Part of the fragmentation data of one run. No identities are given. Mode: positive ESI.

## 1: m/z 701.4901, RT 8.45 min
337.1063	1
365.1494	2
659.2822	1
698.4547	2
698.4890	2
699.4252	2
699.4708	4
701.4923	100

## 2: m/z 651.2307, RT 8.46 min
309.2833	13
310.2826	2
337.1091	100
338.1128	18
339.1150	2
648.4804	2
649.4674	3

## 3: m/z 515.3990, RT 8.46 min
149.0621	4
513.3735	14
515.3978	100

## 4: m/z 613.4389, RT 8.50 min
95.0890	2
315.1615	2
317.1777	7
318.1811	2
337.1091	1
461.2688	1
507.2993	2
537.3133	1
610.4392	2
611.4149	20
611.9162	11
613.4359	100

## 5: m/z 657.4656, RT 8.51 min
227.1336	2
337.1088	3
654.3843	2
654.4325	5
655.4625	8
657.4639	100

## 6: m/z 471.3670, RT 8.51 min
191.1881	5
368.3575	7
369.3645	5
425.3529	7
469.3423	13
471.3725	100

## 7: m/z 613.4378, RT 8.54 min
317.1789	14
425.3454	4
427.3516	4
451.2942	4
459.2892	4
505.2858	7
507.2891	4
611.4138	26
611.9151	15
613.4357	100

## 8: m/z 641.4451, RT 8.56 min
189.1105	2
227.1256	2
305.1623	6
415.2374	2
447.3065	2
638.4287	3
639.4402	4
641.4426	100

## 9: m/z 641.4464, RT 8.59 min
233.1718	2
305.1593	6
389.2535	1
638.4645	2
638.8624	1
638.9301	2
639.4340	4
639.9053	2
641.4438	100

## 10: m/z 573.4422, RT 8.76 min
337.1141	4
365.1410	3
570.4144	4
571.4056	7
573.4420	100

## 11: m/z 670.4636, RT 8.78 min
389.2556	1
447.3006	2
667.4108	4
667.5182	5
667.8942	1
668.4245	2
668.5255	3
670.4640	100

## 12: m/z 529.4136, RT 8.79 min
109.0987	3
527.3917	7
529.4172	100

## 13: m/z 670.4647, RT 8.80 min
117.0939	1
407.2045	2
505.3355	1
617.3085	1
622.0366	1
667.4114	4
667.5161	5
667.9482	1
668.3981	1
668.5171	3
668.9429	1
670.4648	100

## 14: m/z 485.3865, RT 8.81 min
466.3972	4
483.3506	6
483.3901	4
485.3882	100

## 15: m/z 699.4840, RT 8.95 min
117.0926	2
157.1261	2
337.1007	3
349.1881	5
540.4753	2
696.4821	4
697.4752	7
697.5266	4
697.9609	2
699.4836	100

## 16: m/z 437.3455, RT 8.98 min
107.0885	3
109.1003	3
121.1029	3
123.1167	2
137.1326	3
149.1349	3
177.1653	2
191.1817	3
199.1532	3
235.1732	3
287.2402	7
419.3306	6
437.3482	100

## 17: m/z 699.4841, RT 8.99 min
117.0916	2
175.1311	1
331.2131	1
337.1077	2
349.1920	1
389.2523	2
390.2664	1
401.2353	1
447.2957	1
505.3320	1
563.3799	1
621.4299	1
679.4723	1
696.4775	1
696.9502	1
697.4812	2
697.5287	2
697.9776	1
699.4834	100

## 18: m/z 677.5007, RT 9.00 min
87.0463	4
99.0754	2
108.0885	3
115.0770	5
117.0910	10
137.1064	2
157.1263	3
175.1369	5
233.1772	3
337.1070	51
338.1122	10
365.1398	100
366.1461	25
674.4973	3
675.4644	4

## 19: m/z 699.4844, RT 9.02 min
87.0471	1
115.0792	1
117.0889	2
175.1362	1
313.2106	1
337.1087	1
338.1179	1
349.1892	2
384.3291	1
389.2582	2
401.2472	1
401.3549	1
447.2938	1
505.3418	1
563.3770	1
621.4178	1
679.4743	1
696.4864	2
697.4634	3
697.5353	2
697.9730	1
699.4850	100

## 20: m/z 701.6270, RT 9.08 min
105.0731	3
117.0910	3
187.1514	2
355.3022	5
365.1372	3
384.3309	58
385.3334	20
386.3395	3
401.2276	3
401.3578	29
402.3630	8
665.6036	16
666.6055	7
698.4717	39
698.9768	35
699.3947	2
699.4833	100
699.9852	75

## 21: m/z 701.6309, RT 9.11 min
105.0699	4
108.0873	4
117.0927	8
131.0847	4
157.1250	4
175.1360	5
187.1502	4
349.1903	6
355.3049	5
365.1439	7
384.2676	3
384.3304	75
385.3319	26
401.2335	4
401.3551	49
402.3596	21
665.6044	29
666.6067	17
698.4800	56
698.9755	51
699.4855	100
699.9855	75

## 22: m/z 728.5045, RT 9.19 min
117.0925	1
157.1218	1
175.1328	1
186.1240	1
215.1478	1
233.1784	1
331.2101	1
337.1022	1
389.2539	1
447.2971	1
505.3481	1
563.3864	2
621.4280	1
724.9892	1
725.3958	2
725.5045	13
725.8355	14
726.1719	10
726.5121	4
726.8317	2
728.5045	100

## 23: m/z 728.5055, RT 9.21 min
117.0925	1
157.1030	2
175.1329	1
313.1998	1
331.2118	1
337.1046	2
389.2545	2
447.2985	1
505.3385	1
563.3870	2
621.4390	1
622.4267	1
679.4694	2
724.9751	1
725.4095	1
725.5033	13
725.8370	10
726.1741	8
726.5153	3
726.8406	2
728.5046	100

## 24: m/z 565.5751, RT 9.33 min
281.2982	11
282.2814	84
283.2858	12
299.3063	20
307.1865	5
309.3312	14
310.3135	100
311.3195	12
327.3412	36
328.3456	7
337.1046	8
563.3711	8
565.5717	8

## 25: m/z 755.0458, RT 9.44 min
115.0787	39
117.0924	63
157.1201	31
175.1397	35
186.1268	49
233.1695	46
244.1643	37
337.1117	36
447.2928	72
505.3450	100
563.3790	50
621.4064	55
737.5093	45
751.5286	65

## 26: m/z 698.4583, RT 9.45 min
87.0508	4
227.1365	4
384.3239	5
675.4476	8
675.9606	6
695.5143	5
696.5278	4
698.4545	100

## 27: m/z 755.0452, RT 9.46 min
157.1044	86
244.1644	51
445.2853	70
505.3394	100
621.4224	92
679.4669	62
737.5037	88
751.5267	91
752.5082	65

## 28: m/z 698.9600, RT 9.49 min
87.0444	9
337.1095	5
384.3321	15
401.3518	9
675.4487	7
675.9562	8
695.5422	6
697.4261	6
698.9561	100

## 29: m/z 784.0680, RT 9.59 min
117.0924	62
157.1042	47
175.1318	94
186.1246	32
206.1451	32
215.1456	35
331.2116	39
337.1051	34
389.2551	49
447.2990	100
505.3377	35
506.3381	35
563.3768	66
564.3921	36
621.4258	73
679.4688	61
680.4655	36
725.5012	91
725.8276	74
726.4948	33
737.5062	53
781.5779	34

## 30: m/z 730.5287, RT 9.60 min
87.0461	5
99.0837	4
117.0914	5
166.1300	4
175.1320	7
195.1485	4
215.1481	4
447.2931	5
726.8562	6
727.4806	100
727.9788	88
728.4833	32
728.9832	21

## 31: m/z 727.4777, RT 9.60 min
108.0865	5
115.0787	4
117.0906	7
157.1150	4
166.1299	8
175.1296	5
337.1140	4
505.3416	4
704.4723	5
704.9715	4
725.5074	25
725.8371	37
727.4789	100

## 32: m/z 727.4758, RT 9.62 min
87.0474	9
108.0858	5
117.0918	6
137.1027	4
157.1210	4
166.1279	6
175.1340	7
186.1238	4
233.1774	4
417.2500	4
447.3030	4
591.3719	4
621.4193	6
704.4774	8
704.9754	6
725.5016	39
725.5769	8
725.8350	44
727.4783	100

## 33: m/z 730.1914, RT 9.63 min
108.0870	8
117.0907	6
137.1044	3
157.1249	4
175.1343	11
273.1849	4
447.2945	5
505.3405	7
563.3881	5
679.4674	4
704.4730	6
704.9872	7
726.5158	10
727.4786	100
727.9802	79
728.4822	40

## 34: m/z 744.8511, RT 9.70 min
175.1346	5
380.2462	5
467.3132	6
737.5116	5
741.5991	8
742.5488	5
742.5916	5
744.8496	100

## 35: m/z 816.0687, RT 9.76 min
157.1035	1
233.1798	1
337.1097	2
389.2494	1
447.3088	2
505.3449	2
563.3785	1
621.4225	2
679.4688	2
737.5156	1
795.5604	1
796.5635	1
813.5912	1
814.5563	6
816.0685	100

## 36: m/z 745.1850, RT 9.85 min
87.0459	5
380.2525	3
409.2724	6
438.2829	5
475.2869	3
525.8638	3
745.1828	100

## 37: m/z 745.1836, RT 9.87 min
389.2535	3
447.2966	3
467.3102	5
496.8380	3
745.1825	100

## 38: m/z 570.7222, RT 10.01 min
155.0772	4
156.1057	6
203.0948	4
251.0613	5
447.3017	4
563.3885	4
568.4954	13
570.7234	100

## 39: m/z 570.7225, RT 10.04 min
138.0958	4
156.0998	7
174.0722	6
203.0923	5
233.1108	4
505.3374	4
550.4880	5
568.4979	5
570.7180	100

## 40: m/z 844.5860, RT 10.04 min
115.0751	2
117.0929	3
273.1845	2
337.1064	3
505.3447	2
679.4535	2
737.4948	3
844.5875	100

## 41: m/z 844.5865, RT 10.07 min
337.1110	3
389.2529	3
447.2976	4
505.3389	4
563.3805	3
621.4176	3
844.5861	100

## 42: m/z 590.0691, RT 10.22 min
154.0566	2
155.0800	2
174.0728	7
175.0678	4
203.0970	4
232.1148	4
247.0515	3
307.1042	2
367.1468	2
447.2930	4
505.3354	2
559.0255	4
590.0695	100

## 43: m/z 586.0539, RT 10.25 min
117.0918	16
175.1335	17
203.0918	23
232.1165	19
313.2049	20
351.2247	16
380.2485	19
380.7495	15
389.2518	34
409.2713	17
409.7727	16
438.2914	19
438.7945	13
447.2938	39
467.3138	23
467.8152	15
476.0002	24
505.3369	22
558.0206	100
559.0264	27
563.3858	16
586.0561	48

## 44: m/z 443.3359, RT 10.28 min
399.2458	5
443.3362	100

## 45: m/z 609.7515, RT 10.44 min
99.0792	1
117.0891	2
174.0741	3
175.0699	1
191.0198	1
233.1088	1
249.0603	1
307.1008	1
313.2008	1
331.2068	3
389.2590	2
438.2866	1
447.2960	3
467.3164	2
505.3370	2
554.3706	1
609.7506	100

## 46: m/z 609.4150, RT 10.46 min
155.0796	2
174.0729	4
203.0937	4
204.0908	3
232.1189	2
233.1112	3
247.0509	1
249.0632	3
320.1723	1
342.2177	1
365.1531	2
380.2445	1
389.2402	1
409.2719	3
438.2942	1
447.2952	2
448.2978	1
467.3173	3
505.3280	2
563.3806	2
609.4144	100

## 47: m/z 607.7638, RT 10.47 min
99.0802	50
115.0740	39
117.0925	57
174.0752	64
175.1284	41
203.0959	100
232.1097	52
233.1120	45
249.0667	40
261.1312	54
290.1607	38
389.2538	94
409.2700	40
447.2959	71
467.3156	58
481.2262	39
496.3217	46
505.3412	40
539.2770	38
563.3829	37
583.9050	43

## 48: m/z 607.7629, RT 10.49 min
115.0745	49
117.0940	45
174.0737	59
175.0712	39
203.0889	100
232.1157	81
233.1794	45
249.0600	55
261.1382	42
307.1052	56
351.2206	41
371.2389	39
380.2509	50
447.3023	45
563.3885	70
564.3929	44
605.4099	40

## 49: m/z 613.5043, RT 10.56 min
108.0854	10
115.0757	4
117.0909	12
137.1060	5
157.1237	10
371.2391	5
389.2566	6
447.2993	7
505.3411	7
558.0129	6
561.3582	5
563.3703	4
609.7506	7
610.0888	26
610.4184	16
610.7620	11
611.3967	5
611.8938	7
613.5048	100

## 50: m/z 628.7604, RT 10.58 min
175.0705	3
175.1334	3
203.0985	3
232.1145	4
286.8872	2
380.2534	3
389.2468	3
447.2980	3
496.3293	3
503.3250	3
505.3387	3
513.2584	3
525.3553	2
621.4207	4
625.0339	4
626.0398	3
628.7632	100

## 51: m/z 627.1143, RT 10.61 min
203.0957	2
389.2564	3
447.2933	2
477.9954	4
478.9907	2
479.9951	2
540.0098	2
541.0120	3
542.0126	7
560.0319	2
621.4222	2
622.0341	2
623.0311	12
624.0378	100
624.3926	2
625.0385	13
625.3882	2

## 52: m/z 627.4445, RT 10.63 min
174.0733	4
175.1314	3
203.0927	5
232.1138	3
351.2290	3
371.2404	3
380.2467	4
389.2566	3
447.2984	6
477.9994	3
480.0035	4
505.3372	3
541.0140	3
542.0111	9
560.0187	2
563.3740	4
621.4208	5
623.0352	4
623.8810	2
624.0373	100
624.3858	4
625.0404	17

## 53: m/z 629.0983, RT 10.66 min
117.0908	2
155.0781	1
157.1021	1
174.0677	1
175.1332	2
203.0956	2
209.0302	1
233.1173	1
313.1996	1
371.2410	1
380.2494	1
389.2545	2
409.2710	1
438.2927	2
447.3053	4
467.3051	1
496.3392	1
505.3362	2
525.3549	2
563.3892	2
621.4157	2
629.0963	100

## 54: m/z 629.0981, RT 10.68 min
117.0912	2
174.0702	1
175.1318	1
203.0930	1
232.1117	2
286.8840	1
342.2197	1
371.2410	1
380.2451	2
389.2520	1
409.2649	3
409.7718	2
438.2900	2
447.2963	3
467.3093	2
496.3299	2
496.8303	1
505.3347	3
545.3641	1
563.3772	2
621.4234	4
629.0975	100

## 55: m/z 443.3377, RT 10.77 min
179.0674	7
399.2368	10
443.3343	100

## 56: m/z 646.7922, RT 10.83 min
155.0757	11
175.1325	16
331.1927	9
337.1063	100
371.2450	9
379.7472	9
380.2558	11
380.7524	16
389.2484	14
409.2679	22
438.2947	17
447.3022	24
467.3143	17
496.3445	10
505.3376	16
539.2796	10
554.3831	12
561.3630	9
563.3730	19
621.4233	20

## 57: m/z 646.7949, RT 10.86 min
117.0921	16
174.0743	18
186.1266	15
313.2047	16
337.1062	100
371.2410	16
380.2472	20
380.7591	17
389.2519	44
409.2697	27
409.7765	17
438.2860	51
438.7874	16
447.2954	58
448.2950	15
467.3098	32
496.3268	16
496.8382	19
505.3368	40
563.3816	21
621.4236	41
622.4236	23

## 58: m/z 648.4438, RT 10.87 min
117.0924	1
174.0714	1
186.1267	2
307.1069	1
337.1057	17
338.1097	2
371.2436	2
380.2474	2
380.7495	1
389.2520	3
409.2710	3
409.7735	2
438.2860	3
447.2957	4
448.2975	1
467.3091	3
496.3310	3
497.3350	2
505.3419	3
563.3819	3
621.4284	4
648.4449	100

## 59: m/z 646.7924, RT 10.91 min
117.0929	27
174.0715	24
175.1320	20
186.1225	26
232.1152	31
337.1048	100
351.2263	20
380.2454	27
380.7540	20
389.2513	45
409.2698	27
409.7731	24
438.2887	41
447.2957	48
467.3123	35
467.8126	19
496.3277	30
496.8325	24
503.3197	22
505.3354	60
563.3779	45
621.4217	57

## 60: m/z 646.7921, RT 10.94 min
117.0906	27
155.0774	26
174.0745	27
203.0917	20
232.1152	31
233.1742	22
261.1364	19
313.1988	27
331.2146	23
337.1068	100
351.2271	21
380.2482	35
389.2521	37
409.7748	25
438.2882	33
438.7930	38
447.2939	65
496.3266	27
496.8337	25
505.3368	40
563.3766	51
621.4194	37

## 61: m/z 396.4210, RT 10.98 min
145.1033	7
396.4204	100

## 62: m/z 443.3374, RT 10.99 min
399.2408	5
443.3390	100

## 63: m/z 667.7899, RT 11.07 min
157.1276	2
215.1443	2
371.2444	2
380.2412	2
387.2404	2
409.2666	3
438.2362	2
438.2880	4
447.3045	5
467.3148	3
505.3411	4
554.3806	2
563.3808	4
583.3990	2
621.4208	3
622.4408	2
667.7923	100

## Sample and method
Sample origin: Homo sapiens
Mass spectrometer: maXis
Preparation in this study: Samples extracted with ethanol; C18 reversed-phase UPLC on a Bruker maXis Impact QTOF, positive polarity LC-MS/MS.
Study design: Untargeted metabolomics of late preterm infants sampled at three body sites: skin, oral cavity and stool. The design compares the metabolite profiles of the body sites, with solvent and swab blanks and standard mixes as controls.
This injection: material: skin swab; clinical group: healthy late preterm infant; method: C18 RP-UPLC maXis Impact positive mode
Tags: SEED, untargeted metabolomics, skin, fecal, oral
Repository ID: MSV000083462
